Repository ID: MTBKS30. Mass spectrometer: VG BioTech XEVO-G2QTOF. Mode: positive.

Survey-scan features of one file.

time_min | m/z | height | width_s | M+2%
4.78 | 818.283 | 8.7e2 | 3 | -
4.78 | 652.206 | 6.0e2 | 1 | -
4.78 | 706.246 | 4.3e2 | 1 | -
4.78 | 664.226 | 5.9e2 | 1 | -
4.78 | 818.267 | 4.4e2 | 1 | -
4.79 | 705.229 | 8.0e2 | 2 | -
4.79 | 633.233 | 6.0e2 | 2 | -
4.79 | 1341.861 | 5.3e2 | 1 | -
4.79 | 1078.398 | 5.2e2 | 2 | -
4.79 | 158.003 | 4.9e2 | 4 | -
4.79 | 158.961 | 9.9e2 | 7 | -
4.79 | 643.183 | 4.3e2 | 1 | -
4.79 | 604.268 | 4.1e2 | 1 | -
4.79 | 433.113 | 9.8e2 | 2 | -
4.79 | 1104.443 | 4.6e2 | 2 | -
4.79 | 1106.411 | 4.3e2 | 1 | -
4.80 | 527.199 | 7.0e2 | 1 | -
4.80 | 620.262 | 6.9e2 | 1 | -
4.80 | 606.282 | 4.0e2 | 1 | -
4.80 | 1105.397 | 5.6e2 | 2 | -
4.80 | 1186.561 | 4.3e2 | 1 | -
4.80 | 632.215 | 7.8e2 | 1 | -
4.80 | 570.257 | 5.2e2 | 2 | -
4.81 | 604.259 | 7.6e2 | 1 | -
4.81 | 777.270 | 4.2e2 | 1 | -
4.81 | 635.226 | 4.1e2 | 2 | -
4.81 | 620.253 | 8.6e2 | 2 | -
4.81 | 635.236 | 4.7e2 | 3 | -
4.81 | 1296.408 | 9.5e2 | 1 | -
4.81 | 634.249 | 6.1e2 | 1 | -
4.81 | 449.096 | 4.2e2 | 2 | -
4.82 | 566.221 | 4.1e2 | 1 | -
4.82 | 835.284 | 7.8e2 | 1 | -
4.82 | 1339.444 | 6.5e2 | 1 | -
4.82 | 1339.391 | 5.6e2 | 1 | -
4.82 | 664.214 | 4.5e2 | 1 | -
4.82 | 664.267 | 8.0e2 | 1 | -
4.82 | 576.264 | 4.5e2 | 2 | -
4.82 | 810.326 | 5.3e2 | 1 | -
4.83 | 163.039 | 4.4e2 | 3 | -
4.83 | 130.966 | 4.1e2 | 1 | -
4.83 | 693.225 | 8.7e2 | 1 | -
4.83 | 566.213 | 6.3e2 | 2 | -
4.83 | 1339.463 | 4.8e2 | 1 | -
4.83 | 693.247 | 6.0e2 | 1 | -
4.83 | 673.205 | 5.6e2 | 1 | -
4.83 | 1379.445 | 4.7e2 | 2 | -
4.83 | 510.185 | 4.5e2 | 1 | -
4.84 | 322.630 | 4.4e2 | 2 | -
4.84 | 630.213 | 4.6e2 | 1 | -
4.85 | 762.272 | 6.9e2 | 1 | -
4.85 | 562.407 | 4.2e2 | 1 | -
4.85 | 510.192 | 4.1e2 | 1 | -
4.85 | 449.107 | 8.8e2 | 4 | -
4.85 | 673.212 | 8.6e2 | 2 | -
4.85 | 664.240 | 5.6e2 | 1 | -
4.85 | 648.281 | 4.4e2 | 1 | -
4.85 | 834.270 | 1.1e3 | 2 | -
4.86 | 678.239 | 7.7e2 | 2 | -
4.86 | 808.316 | 1.2e3 | 1 | -
4.86 | 553.247 | 5.5e2 | 1 | -
4.86 | 708.299 | 5.5e2 | 2 | -
4.86 | 519.109 | 5.2e2 | 1 | -
4.86 | 510.184 | 4.7e2 | 3 | -
4.87 | 458.205 | 4.8e2 | 1 | -
4.87 | 620.254 | 4.5e2 | 2 | -
4.87 | 359.274 | 4.7e2 | 1 | -
4.87 | 111.020 | 6.1e2 | 4 | -
4.87 | 787.308 | 4.7e2 | 1 | -
4.87 | 808.323 | 1.3e3 | 2 | -
4.87 | 483.189 | 4.5e2 | 1 | -
4.87 | 809.306 | 4.5e2 | 1 | -
4.87 | 562.414 | 4.9e2 | 3 | -
4.88 | 632.210 | 5.6e2 | 2 | -
4.88 | 301.628 | 5.6e2 | 3 | -
4.88 | 1337.431 | 9.4e2 | 1 | -
4.88 | 761.267 | 4.4e2 | 2 | -
4.88 | 483.199 | 1.1e3 | 1 | -
4.88 | 809.327 | 6.0e2 | 2 | -
4.89 | 1105.406 | 8.4e2 | 2 | -
4.89 | 501.212 | 7.4e2 | 2 | -
4.89 | 158.003 | 5.4e2 | 6 | -
4.89 | 110.020 | 4.7e2 | 3 | -
4.89 | 1295.420 | 4.4e2 | 1 | -
4.89 | 1275.362 | 4.3e2 | 1 | -
4.89 | 632.192 | 4.1e2 | 1 | -
4.89 | 1274.380 | 9.2e2 | 2 | -
4.89 | 1276.384 | 4.4e2 | 2 | -
4.89 | 634.230 | 5.2e2 | 1 | -
4.89 | 1275.406 | 4.8e2 | 1 | -
4.89 | 1186.553 | 1.0e3 | 1 | -
4.89 | 163.037 | 5.0e2 | 1 | -
4.89 | 1106.423 | 4.6e2 | 1 | -
4.90 | 609.166 | 1.2e3 | 3 | -
4.90 | 511.194 | 6.5e2 | 2 | -
4.90 | 1187.526 | 4.4e2 | 2 | -
4.90 | 207.065 | 7.0e2 | 1 | -
4.90 | 449.104 | 5.6e2 | 1 | -
4.90 | 484.207 | 5.0e2 | 1 | -
4.90 | 377.288 | 8.0e2 | 2 | -
